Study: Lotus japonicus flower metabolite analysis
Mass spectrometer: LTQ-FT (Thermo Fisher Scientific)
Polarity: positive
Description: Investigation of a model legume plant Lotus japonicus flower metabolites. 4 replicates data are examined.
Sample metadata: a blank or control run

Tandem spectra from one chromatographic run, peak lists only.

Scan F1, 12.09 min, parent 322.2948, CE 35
Mass|height
268.214|999
275.017|180
275.919|431
277.012|168
279.968|595
281.019|306
281.976|281
292.878|125
293.769|113
298.293|79
303.106|152
304.084|203
304.988|189
305.930|164

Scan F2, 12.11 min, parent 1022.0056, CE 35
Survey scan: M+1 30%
Mass|height
553.807|24
554.986|45
666.035|58
666.988|27
678.135|103
678.991|28
757.996|78
777.990|329
779.100|83
789.923|184
791.021|29
869.974|56
889.936|999
891.005|204

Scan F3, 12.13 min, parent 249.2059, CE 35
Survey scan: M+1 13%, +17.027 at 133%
Mass|height
101.097|55
114.999|328
116.071|30
117.079|141
133.028|22
173.000|999
174.059|130
175.051|70
191.166|15
205.128|15
208.963|18
231.016|58
232.013|14

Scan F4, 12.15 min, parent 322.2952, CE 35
Mass|height
266.139|76
268.124|999
274.850|140
275.894|397
276.886|302
277.877|66
279.088|58
279.996|290
280.963|251
281.882|162
303.042|201
304.158|132
305.077|151
305.879|86

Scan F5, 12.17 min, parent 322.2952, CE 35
Mass|height
268.268|999
275.192|261
275.870|249
276.865|191
280.008|186
280.981|198
282.039|157
294.916|62
296.830|60
302.211|60
303.130|92
304.209|82
305.108|145
305.887|61

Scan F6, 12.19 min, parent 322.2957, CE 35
Mass|height
212.151|77
265.121|67
268.230|999
275.092|92
275.812|256
277.036|251
278.901|104
280.002|357
280.890|342
281.841|222
303.056|230
304.031|175
304.943|233
305.911|90

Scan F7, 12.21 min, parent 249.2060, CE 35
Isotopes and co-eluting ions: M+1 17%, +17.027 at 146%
Mass|height
97.058|12
101.026|56
114.977|306
115.990|30
117.046|131
132.966|19
173.004|999
174.040|123
175.037|87
190.992|13
209.115|17
230.993|46
233.149|20

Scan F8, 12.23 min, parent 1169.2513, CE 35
Mass|height
980.871|248
1067.564|339
1122.173|888
1122.901|999

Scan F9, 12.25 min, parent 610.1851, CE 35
Mass|height
221.110|41
251.059|26
265.292|31
267.090|224
268.155|101
281.054|124
284.893|64
298.849|32
355.017|999
356.089|295
370.805|43
371.975|32
415.075|27
564.710|29

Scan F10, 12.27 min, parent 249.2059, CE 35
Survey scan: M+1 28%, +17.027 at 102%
Mass|height
101.056|64
114.976|322
116.066|25
116.990|129
172.977|999
174.059|105
174.931|76
208.980|15
231.020|40
233.152|10

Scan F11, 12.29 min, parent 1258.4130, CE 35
Mass|height
920.251|546
934.031|243
977.859|209
979.054|334
994.002|390
1024.033|999
1126.230|84
1128.029|106
1155.109|84
1167.073|714
1175.262|350
1217.572|243
1224.439|776

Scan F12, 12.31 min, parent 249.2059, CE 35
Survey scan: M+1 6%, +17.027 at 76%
Mass|height
101.053|52
115.000|331
116.136|34
117.079|117
118.064|14
159.030|10
172.949|999
174.087|96
174.995|61
205.109|16
208.976|11
231.006|47
233.120|17

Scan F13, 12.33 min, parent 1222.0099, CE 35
Mass|height
765.973|53
777.976|142
779.045|52
866.032|74
878.009|360
879.034|43
890.050|129
977.853|239
978.995|82
989.926|573
990.992|67
1089.928|999
1090.905|306
1091.834|40

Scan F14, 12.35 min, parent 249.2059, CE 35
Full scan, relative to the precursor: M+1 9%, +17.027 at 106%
Mass|height
97.082|11
100.959|76
115.010|289
117.050|130
173.041|999
174.086|91
175.090|78
191.057|11
231.010|68
233.102|10

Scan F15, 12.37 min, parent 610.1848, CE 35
Mass|height
221.236|51
250.986|28
266.902|211
268.042|58
268.978|19
281.075|118
282.313|15
285.043|54
298.725|15
354.992|999
355.998|216
370.911|80
415.086|46
576.901|18

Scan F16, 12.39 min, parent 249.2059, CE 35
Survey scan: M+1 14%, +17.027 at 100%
Mass|height
101.065|69
114.951|342
115.992|26
117.023|124
132.948|25
172.977|999
173.991|104
175.012|71
176.034|13
191.076|12
208.986|22
230.988|60
232.035|20
233.131|20

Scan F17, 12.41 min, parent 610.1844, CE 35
Mass|height
221.170|67
264.972|27
266.949|183
267.935|42
281.143|88
282.085|26
284.928|50
355.019|999
356.000|314
371.025|55
414.932|30
563.043|22
564.902|23
576.874|23

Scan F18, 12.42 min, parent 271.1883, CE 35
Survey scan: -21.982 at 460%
Mass|height
85.118|64
155.179|50
172.963|82
176.985|80
224.989|204
229.012|406
229.873|173
230.990|999
235.055|80
248.781|98
252.221|202
253.112|846
254.020|155
255.014|172

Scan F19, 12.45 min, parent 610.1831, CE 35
Mass|height
220.909|60
221.978|26
264.753|15
266.984|163
268.192|44
281.060|119
285.112|49
298.697|25
354.965|999
355.963|268
370.872|44
414.970|22
563.288|16
576.835|23

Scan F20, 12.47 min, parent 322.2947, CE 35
Mass|height
249.107|82
268.201|999
275.195|254
276.024|354
277.007|243
277.955|114
279.755|344
280.855|416
281.854|195
299.036|86
303.146|130
303.863|125
304.952|249
305.850|177

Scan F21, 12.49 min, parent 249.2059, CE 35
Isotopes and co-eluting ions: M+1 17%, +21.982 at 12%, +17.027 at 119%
Mass|height
101.036|60
114.981|306
117.053|110
133.066|14
173.011|999
174.035|96
174.982|55
191.010|10
209.015|16
230.872|61

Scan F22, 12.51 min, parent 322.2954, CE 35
Mass|height
149.058|64
268.227|999
275.019|123
275.901|182
276.961|208
279.767|385
280.890|495
281.947|321
293.879|63
298.764|126
303.066|270
304.116|146
305.159|259
306.101|75

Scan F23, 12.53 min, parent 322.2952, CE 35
Mass|height
249.139|145
268.127|999
274.929|297
275.877|642
277.040|164
279.212|166
280.051|479
281.075|414
282.030|269
287.038|117
293.364|151
302.935|144
305.000|152
305.984|125

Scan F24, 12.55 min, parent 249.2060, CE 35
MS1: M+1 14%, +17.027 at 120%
Mass|height
101.103|63
114.990|324
117.011|121
118.102|15
132.991|16
135.082|11
172.952|999
174.050|81
175.055|78
204.864|11
209.068|23
231.029|48
232.011|10

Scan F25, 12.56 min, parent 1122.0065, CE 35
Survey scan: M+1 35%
Mass|height
665.967|45
677.936|32
766.049|61
767.095|54
777.947|175
778.948|57
789.973|74
858.059|53
877.945|363
878.999|137
889.962|375
890.957|67
989.982|999
990.987|180

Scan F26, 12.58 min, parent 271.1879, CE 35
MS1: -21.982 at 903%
Mass|height
223.856|83
224.929|197
225.901|92
227.072|117
227.875|66
228.965|507
229.888|370
230.959|999
234.025|76
252.272|152
253.084|659
254.143|199
255.045|179
259.035|69

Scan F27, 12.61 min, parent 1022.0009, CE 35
Mass|height
565.975|17
655.925|20
657.656|39
666.000|45
667.105|38
677.962|122
679.099|32
777.986|261
779.028|92
789.988|187
790.936|21
869.915|31
889.964|999
890.956|176

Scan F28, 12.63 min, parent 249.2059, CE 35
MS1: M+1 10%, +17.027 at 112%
Mass|height
100.965|62
114.992|354
116.023|27
117.032|130
132.950|14
158.985|14
172.942|999
174.006|139
175.010|62
191.062|15
204.945|13
209.015|14
231.063|42
232.093|12

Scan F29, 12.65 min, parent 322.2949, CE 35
Mass|height
149.004|85
268.190|999
274.989|110
275.752|307
276.880|214
279.184|69
279.984|281
281.117|361
281.887|169
287.212|66
293.852|137
303.004|209
305.183|212
306.083|87

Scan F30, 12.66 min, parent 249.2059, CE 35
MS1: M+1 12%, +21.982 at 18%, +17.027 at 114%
Mass|height
101.077|51
114.979|295
116.131|24
117.006|122
132.850|18
172.974|999
173.983|102
174.967|76
191.145|14
209.021|12
230.988|49
233.101|12

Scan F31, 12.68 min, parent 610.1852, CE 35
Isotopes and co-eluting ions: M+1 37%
Mass|height
221.033|60
267.089|228
268.134|53
281.067|133
284.938|66
298.965|14
340.055|17
355.097|999
356.116|278
370.932|55
412.973|22
415.167|21
489.106|49
576.991|26

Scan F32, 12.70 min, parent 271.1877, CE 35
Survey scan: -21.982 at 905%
Mass|height
126.890|55
223.894|87
224.979|206
225.954|114
228.768|377
229.877|476
230.825|999
235.127|147
236.036|56
240.040|66
246.728|55
253.084|265
254.017|177
254.918|100

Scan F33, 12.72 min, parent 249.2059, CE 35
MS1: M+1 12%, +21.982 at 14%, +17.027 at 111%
Mass|height
101.074|66
115.010|313
116.055|30
117.090|125
172.953|999
174.032|125
174.945|64
230.957|44

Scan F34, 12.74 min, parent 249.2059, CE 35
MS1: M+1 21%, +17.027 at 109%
Mass|height
100.966|55
114.957|313
116.137|31
117.108|116
133.120|18
173.041|999
174.001|126
174.966|72
208.991|17
230.994|63
233.102|14

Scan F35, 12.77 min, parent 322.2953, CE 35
Mass|height
249.075|42
268.112|999
275.002|86
275.920|208
276.809|168
279.084|53
280.001|180
280.987|278
281.914|208
293.117|49
303.072|102
303.959|70
304.855|130
305.921|41

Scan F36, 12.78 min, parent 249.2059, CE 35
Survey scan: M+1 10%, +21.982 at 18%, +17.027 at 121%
Mass|height
100.957|62
114.960|344
116.095|32
117.097|124
133.147|14
173.013|999
174.108|112
175.009|79
205.089|18
208.843|12
230.983|46
232.057|14
232.953|14

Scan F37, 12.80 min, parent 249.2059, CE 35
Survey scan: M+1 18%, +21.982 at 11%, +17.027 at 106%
Mass|height
101.040|57
114.983|336
115.980|18
116.954|139
118.032|16
172.942|999
174.015|129
174.980|65
176.034|11
205.127|10
208.971|20
230.966|54
232.019|18

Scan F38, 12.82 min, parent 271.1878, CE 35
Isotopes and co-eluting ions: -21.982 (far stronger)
Mass|height
224.273|131
225.109|199
226.127|59
228.958|570
229.899|299
230.950|999
234.940|72
246.871|112
247.890|96
248.808|151
251.964|182
253.043|584
253.948|157
254.974|124

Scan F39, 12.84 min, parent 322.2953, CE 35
Mass|height
190.910|143
248.993|76
268.167|999
274.962|176
275.790|276
276.936|315
280.066|546
281.008|380
281.965|326
299.703|83
302.996|111
304.011|245
305.055|420
306.038|149

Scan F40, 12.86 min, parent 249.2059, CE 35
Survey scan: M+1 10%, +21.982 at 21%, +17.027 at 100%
Mass|height
100.984|51
114.978|302
116.122|27
117.064|121
118.103|11
133.013|19
159.140|10
172.997|999
174.052|122
175.001|57
190.970|13
205.066|16
209.007|15
230.954|59

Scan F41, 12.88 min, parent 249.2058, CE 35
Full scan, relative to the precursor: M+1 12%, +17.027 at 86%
Mass|height
97.027|10
100.966|64
114.933|339
117.031|113
118.014|12
133.070|13
173.006|999
174.094|125
175.069|83
190.911|12
204.991|11
208.981|24
230.929|52
233.003|13

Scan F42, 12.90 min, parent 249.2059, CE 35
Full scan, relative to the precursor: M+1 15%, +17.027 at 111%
Mass|height
101.027|69
114.958|301
116.041|29
116.937|120
117.981|19
133.067|15
172.961|999
173.997|137
174.992|88
191.035|12
205.011|15
209.036|19
230.949|31
233.110|16

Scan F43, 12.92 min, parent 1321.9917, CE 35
Mass|height
766.020|79
866.415|77
877.984|185
879.026|55
977.952|242
978.920|108
990.021|414
990.977|129
1077.911|268
1079.074|60
1090.045|747
1091.016|171
1189.897|999
1190.932|230

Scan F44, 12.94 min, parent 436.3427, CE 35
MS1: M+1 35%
Mass|height
148.933|11
279.101|10
390.927|999
391.974|211
393.063|14

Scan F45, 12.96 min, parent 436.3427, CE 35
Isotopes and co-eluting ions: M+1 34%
Mass|height
149.050|15
390.931|999
391.945|246

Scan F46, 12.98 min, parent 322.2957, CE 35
Mass|height
129.985|94
249.133|90
250.002|65
268.304|999
275.186|205
275.956|310
276.994|166
279.317|101
279.925|243
281.029|459
282.020|116
303.053|224
303.964|165
305.088|300

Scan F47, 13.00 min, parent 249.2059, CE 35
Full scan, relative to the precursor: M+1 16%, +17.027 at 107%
Mass|height
100.969|53
114.981|304
116.111|35
117.052|115
133.082|11
173.033|999
173.991|123
174.986|82
191.122|10
205.163|12
209.065|21
230.969|57
232.032|12

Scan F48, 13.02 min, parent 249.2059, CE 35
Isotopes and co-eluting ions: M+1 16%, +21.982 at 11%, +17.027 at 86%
Mass|height
96.984|11
100.947|69
114.958|318
115.971|21
116.948|111
118.054|12
133.011|18
172.988|999
174.050|105
175.063|100
205.023|20
209.079|14
230.981|52

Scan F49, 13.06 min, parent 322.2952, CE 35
Mass|height
212.198|58
230.995|36
248.901|56
268.143|999
269.126|67
276.950|95
279.849|260
280.918|298
282.035|133
293.161|68
302.859|145
303.901|107
305.154|240
305.985|75

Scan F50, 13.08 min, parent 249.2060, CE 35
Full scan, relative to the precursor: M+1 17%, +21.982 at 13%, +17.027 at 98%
Mass|height
101.060|63
114.997|309
116.070|26
117.017|116
132.955|17
172.987|999
173.985|102
174.928|64
191.122|12
208.914|19
230.938|54
232.072|15
233.169|13

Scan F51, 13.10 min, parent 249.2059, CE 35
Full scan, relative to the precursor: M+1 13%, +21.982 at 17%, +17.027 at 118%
Mass|height
100.989|65
114.971|336
116.956|120
118.021|11
133.086|17
173.003|999
173.995|129
175.088|69
191.091|13
192.846|12
208.866|23
230.992|50

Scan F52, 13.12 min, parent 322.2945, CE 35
Mass|height
149.149|88
212.067|99
268.201|999
275.138|280
275.963|330
277.008|173
279.018|72
279.824|442
280.898|390
281.992|260
303.038|130
304.128|101
305.060|168
305.935|81

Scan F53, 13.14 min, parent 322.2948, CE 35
Mass|height
268.216|999
274.955|162
275.862|216
276.892|190
280.002|246
280.995|255
282.054|191
297.931|82
298.677|85
299.881|66
302.891|105
303.884|113
305.125|117
305.955|110

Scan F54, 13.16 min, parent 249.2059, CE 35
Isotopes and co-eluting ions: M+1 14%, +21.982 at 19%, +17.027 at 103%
Mass|height
97.038|11
101.067|62
114.993|285
116.122|26
117.007|108
133.115|12
172.967|999
174.004|95
174.997|63
209.012|15
230.926|51
232.167|12
233.248|13

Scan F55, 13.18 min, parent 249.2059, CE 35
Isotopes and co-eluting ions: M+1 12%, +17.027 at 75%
Mass|height
101.082|62
114.983|340
116.086|29
117.081|111
132.968|13
172.996|999
174.104|92
175.034|70
205.089|15
208.899|15
230.967|44

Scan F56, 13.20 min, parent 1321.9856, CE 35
Mass|height
765.955|81
857.859|52
865.760|82
878.073|230
878.925|56
977.888|366
978.910|146
989.986|331
991.014|96
1077.905|186
1089.979|729
1090.905|150
1189.889|999
1190.952|237

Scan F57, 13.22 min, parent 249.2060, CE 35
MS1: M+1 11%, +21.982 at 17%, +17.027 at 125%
Mass|height
101.073|61
114.992|301
117.033|137
118.065|13
132.879|12
159.141|11
173.010|999
174.009|105
175.005|63
204.983|16
209.069|21
231.166|34

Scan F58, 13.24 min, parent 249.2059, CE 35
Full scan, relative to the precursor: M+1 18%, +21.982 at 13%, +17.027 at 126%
Mass|height
101.005|64
114.924|332
116.034|41
116.977|144
135.061|11
172.979|999
174.014|126
174.984|77
191.058|15
205.120|24
209.041|17
230.960|52
231.988|15
233.052|12

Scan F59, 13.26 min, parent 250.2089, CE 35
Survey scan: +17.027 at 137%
Mass|height
100.929|55
114.953|345
115.986|25
116.979|123
133.086|13
173.003|999
174.020|94
175.011|73
191.030|12
205.032|16
208.942|15
230.911|49
231.948|11
233.018|14

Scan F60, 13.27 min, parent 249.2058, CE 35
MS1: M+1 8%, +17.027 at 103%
Mass|height
97.058|14
100.993|67
114.999|340
116.056|29
117.002|144
133.006|16
173.013|999
174.004|116
174.955|75
191.165|14
204.965|21
209.008|22
230.930|49
233.104|15

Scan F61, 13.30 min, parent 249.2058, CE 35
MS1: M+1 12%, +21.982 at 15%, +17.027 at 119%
Mass|height
101.100|45
115.064|277
116.147|29
117.072|116
133.026|15
135.063|13
172.990|999
174.026|114
175.000|78
191.058|17
205.002|13
208.933|19
230.902|41
233.177|15

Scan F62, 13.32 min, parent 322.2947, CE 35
Mass|height
148.938|68
268.199|999
269.166|71
274.957|152
275.977|238
276.930|201
277.934|65
279.831|343
281.001|577
281.988|201
303.161|108
304.108|69
305.030|265
306.116|76

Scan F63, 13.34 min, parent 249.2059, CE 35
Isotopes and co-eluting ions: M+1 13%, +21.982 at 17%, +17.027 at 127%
Mass|height
101.029|56
115.014|317
116.049|21
117.026|123
133.056|19
172.983|999
173.980|107
174.953|71
205.051|19
209.073|21
230.951|52

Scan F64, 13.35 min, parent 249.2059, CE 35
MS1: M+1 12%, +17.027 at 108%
Mass|height
100.956|58
114.972|330
117.086|119
173.015|999
174.008|119
175.055|77
205.041|17
208.984|19
230.963|48
232.083|11
233.021|12

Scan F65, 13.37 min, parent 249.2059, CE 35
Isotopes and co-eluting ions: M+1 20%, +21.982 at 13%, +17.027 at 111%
Mass|height
96.989|13
100.988|63
115.065|344
117.131|121
132.956|17
172.989|999
174.098|127
175.052|50
176.012|11
205.060|13
209.012|15
230.876|59
233.146|14

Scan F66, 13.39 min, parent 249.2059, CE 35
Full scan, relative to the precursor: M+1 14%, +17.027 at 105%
Mass|height
101.075|60
115.043|299
116.020|24
116.949|125
132.965|24
159.067|12
172.980|999
174.007|106
174.998|80
176.224|11
191.117|18
209.000|13
231.032|60
233.109|13

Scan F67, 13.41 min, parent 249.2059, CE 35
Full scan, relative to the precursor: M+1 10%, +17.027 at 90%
Mass|height
96.995|10
101.036|63
115.010|311
116.080|31
117.002|120
133.020|17
172.962|999
174.035|121
175.003|75
176.030|11
190.991|15
208.994|19
230.991|56
233.168|10

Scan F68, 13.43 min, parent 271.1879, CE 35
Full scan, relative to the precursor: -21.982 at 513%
Mass|height
127.143|43
135.019|54
147.138|63
207.174|52
223.909|117
225.054|213
226.942|80
228.911|365
229.995|137
230.919|999
248.020|97
253.020|392
254.051|99
254.871|116

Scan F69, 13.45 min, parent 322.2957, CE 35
Mass|height
149.115|52
158.893|43
229.105|47
250.223|42
268.193|999
274.971|260
276.038|256
277.030|118
280.052|283
280.879|321
281.726|89
303.066|53
303.977|124
305.046|146

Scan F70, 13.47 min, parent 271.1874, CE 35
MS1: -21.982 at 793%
Mass|height
127.143|101
225.119|262
226.198|95
228.989|342
229.970|347
230.908|999
239.090|58
246.799|52
247.924|61
248.869|75
252.071|69
252.949|737
254.284|135
255.041|177

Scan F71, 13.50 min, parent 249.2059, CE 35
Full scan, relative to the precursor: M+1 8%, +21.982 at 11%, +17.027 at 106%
Mass|height
101.076|61
114.975|318
116.153|24
117.026|131
118.088|11
133.031|15
172.991|999
174.066|115
175.015|67
191.065|14
205.118|12
208.992|18
230.967|46
233.161|11

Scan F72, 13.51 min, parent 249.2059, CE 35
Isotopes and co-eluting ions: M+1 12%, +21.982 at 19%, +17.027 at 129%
Mass|height
101.060|52
114.993|351
117.064|128
133.079|21
172.995|999
174.048|112
175.026|80
208.980|15
230.928|45

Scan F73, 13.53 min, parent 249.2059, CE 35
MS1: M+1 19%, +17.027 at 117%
Mass|height
101.136|64
115.116|332
117.096|122
133.072|16
172.978|999
174.065|89
174.990|70
191.062|12
209.068|13
230.931|52
232.046|12

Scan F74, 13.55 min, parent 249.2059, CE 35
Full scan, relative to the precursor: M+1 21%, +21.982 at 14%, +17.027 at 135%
Mass|height
101.076|50
114.955|316
116.081|27
117.045|124
118.147|13
133.043|11
173.021|999
174.072|139
175.011|72
191.025|12
205.092|18
208.923|19
231.002|46
231.972|12

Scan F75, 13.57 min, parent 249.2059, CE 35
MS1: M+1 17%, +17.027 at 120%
Mass|height
101.073|67
114.949|353
117.084|122
118.137|11
133.048|16
173.030|999
174.117|128
175.075|66
190.980|10
208.974|18
230.965|80
232.021|12
232.856|12

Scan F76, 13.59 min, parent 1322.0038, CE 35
Mass|height
765.958|183
865.955|102
877.928|108
878.985|79
977.904|412
979.029|125
990.074|352
991.218|96
1077.873|229
1078.990|95
1089.945|793
1091.015|170
1189.894|999
1190.943|320

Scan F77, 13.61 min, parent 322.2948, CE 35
Mass|height
191.142|51
249.221|127
268.267|999
275.126|250
275.952|205
276.955|250
278.123|100
279.839|430
280.948|507
282.024|171
303.033|255
304.106|165
305.000|236
305.896|110

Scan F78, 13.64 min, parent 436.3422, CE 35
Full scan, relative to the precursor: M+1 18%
Mass|height
149.052|17
390.961|999
392.001|190
392.980|11

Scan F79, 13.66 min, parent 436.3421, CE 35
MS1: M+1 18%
Mass|height
149.078|11
260.472|13
391.009|999
391.967|224

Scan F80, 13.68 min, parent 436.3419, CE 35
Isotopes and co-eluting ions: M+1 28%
Mass|height
149.101|17
260.777|15
279.057|14
390.942|999
391.974|259
392.799|10

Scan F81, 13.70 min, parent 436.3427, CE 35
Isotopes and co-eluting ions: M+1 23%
Mass|height
149.016|12
279.005|14
390.971|999
391.990|225

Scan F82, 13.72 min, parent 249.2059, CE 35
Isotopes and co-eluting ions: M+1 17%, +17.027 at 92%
Mass|height
101.079|62
114.975|337
116.078|30
117.075|115
118.087|20
133.041|13
172.970|999
173.988|109
174.963|69
204.889|14
209.041|17
230.958|43

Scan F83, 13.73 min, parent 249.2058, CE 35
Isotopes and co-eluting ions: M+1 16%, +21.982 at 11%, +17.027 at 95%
Mass|height
100.979|68
114.997|333
116.058|33
116.940|111
133.029|17
172.967|999
174.005|122
174.989|86
191.081|17
205.038|14
209.023|24
230.990|56
232.063|11
233.229|21

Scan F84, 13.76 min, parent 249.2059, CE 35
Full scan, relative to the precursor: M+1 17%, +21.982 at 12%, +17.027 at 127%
Mass|height
100.955|69
102.103|13
114.916|352
115.954|36
116.921|151
133.050|26
173.002|999
174.068|149
175.084|106
191.045|17
205.158|20
209.061|18
230.952|46
232.136|11

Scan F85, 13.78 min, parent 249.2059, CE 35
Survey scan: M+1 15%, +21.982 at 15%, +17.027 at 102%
Mass|height
101.045|55
114.969|340
116.094|27
116.995|128
133.098|19
172.995|999
174.031|107
174.968|73
176.103|13
205.127|15
209.071|17
230.927|36
232.048|11
233.070|13

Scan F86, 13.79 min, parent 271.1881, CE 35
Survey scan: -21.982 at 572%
Mass|height
135.092|101
174.924|76
178.059|102
210.963|56
225.156|97
226.121|109
227.104|130
229.020|487
230.018|358
230.937|999
243.026|109
252.038|124
253.118|638
254.213|203

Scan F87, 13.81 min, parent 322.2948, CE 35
Mass|height
156.155|91
248.841|74
268.235|999
275.117|250
275.984|366
276.949|118
278.114|78
279.156|107
280.021|252
280.942|263
282.055|221
302.994|66
303.940|158
305.088|218

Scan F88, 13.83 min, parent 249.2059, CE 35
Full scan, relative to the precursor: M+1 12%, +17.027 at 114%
Mass|height
101.037|73
114.979|341
116.157|26
117.098|111
133.062|20
172.967|999
174.045|101
174.997|73
191.024|14
205.068|15
208.871|15
230.903|51
233.017|18

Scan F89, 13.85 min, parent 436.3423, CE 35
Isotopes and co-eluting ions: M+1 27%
Mass|height
149.024|14
278.939|14
390.939|999
391.955|217
417.796|11

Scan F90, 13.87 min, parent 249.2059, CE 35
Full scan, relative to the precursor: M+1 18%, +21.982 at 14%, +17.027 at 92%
Mass|height
101.066|55
114.968|307
116.078|22
116.977|134
133.050|15
172.949|999
174.086|123
174.983|87
190.991|12
204.816|22
208.947|11
230.966|63
231.980|12

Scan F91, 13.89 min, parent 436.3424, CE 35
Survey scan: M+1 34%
Mass|height
149.166|16
278.900|13
390.935|999
391.973|191
